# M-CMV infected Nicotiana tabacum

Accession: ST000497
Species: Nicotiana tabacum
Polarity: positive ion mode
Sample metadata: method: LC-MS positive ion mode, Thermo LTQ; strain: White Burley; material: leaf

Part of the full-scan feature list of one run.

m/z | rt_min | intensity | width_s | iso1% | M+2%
949.4 | 6.09 | 1.3e4 | 2 | - | -
950.5 | 6.09 | 1.3e4 | 3 | - | -
704.7 | 6.09 | 1.3e4 | 3 | - | -
746.1 | 6.09 | 1.3e4 | 5 | - | -
353.5 | 6.09 | 1.2e4 | 3 | - | -
390.6 | 6.09 | 1.2e4 | 6 | - | -
728.4 | 6.09 | 1.1e4 | 3 | 72 | -
684.7 | 6.09 | 1.1e4 | 4 | - | -
957.9 | 6.09 | 1.1e4 | 4 | - | -
637.5 | 6.09 | 1.1e4 | 6 | - | -
754.2 | 6.09 | 1.1e4 | 5 | - | -
927.8 | 6.09 | 1.1e4 | 6 | - | -
859.7 | 6.09 | 1.1e4 | 7 | - | -
895.9 | 6.09 | 1.0e4 | 4 | - | -
966.9 | 6.10 | 4.8e4 | 2 | - | -
785.8 | 6.10 | 2.3e4 | 2 | 74 | -
834.7 | 6.10 | 1.9e4 | 3 | - | -
969.1 | 6.10 | 1.4e4 | 3 | - | -
781.9 | 6.10 | 1.3e4 | 10 | - | -
536.2 | 6.10 | 1.2e4 | 3 | - | -
958.7 | 6.10 | 1.2e4 | 3 | - | -
577.9 | 6.10 | 1.0e4 | 2 | - | -
408.4 | 6.11 | 1.7e4 | 3 | - | -
929.5 | 6.11 | 1.4e4 | 7 | - | -
902.6 | 6.11 | 1.3e4 | 4 | - | -
754.7 | 6.11 | 1.3e4 | 3 | 48 | -
695.3 | 6.11 | 2.7e4 | 4 | - | -
409.0 | 6.11 | 2.7e4 | 3 | - | -
556.9 | 6.11 | 2.4e4 | 3 | - | -
433.5 | 6.11 | 2.2e4 | 3 | 29 | -
427.4 | 6.11 | 2.1e4 | 2 | - | -
407.7 | 6.11 | 1.9e4 | 3 | - | -
618.8 | 6.11 | 1.6e4 | 4 | - | -
753.6 | 6.11 | 1.5e4 | 5 | - | -
717.6 | 6.11 | 1.4e4 | 3 | - | -
440.4 | 6.11 | 1.3e4 | 4 | - | -
574.2 | 6.11 | 1.1e4 | 2 | - | -
409.5 | 6.12 | 4.5e4 | 3 | - | -
882.1 | 6.12 | 3.8e4 | 3 | - | -
185.1 | 6.12 | 3.8e4 | 3 | - | -
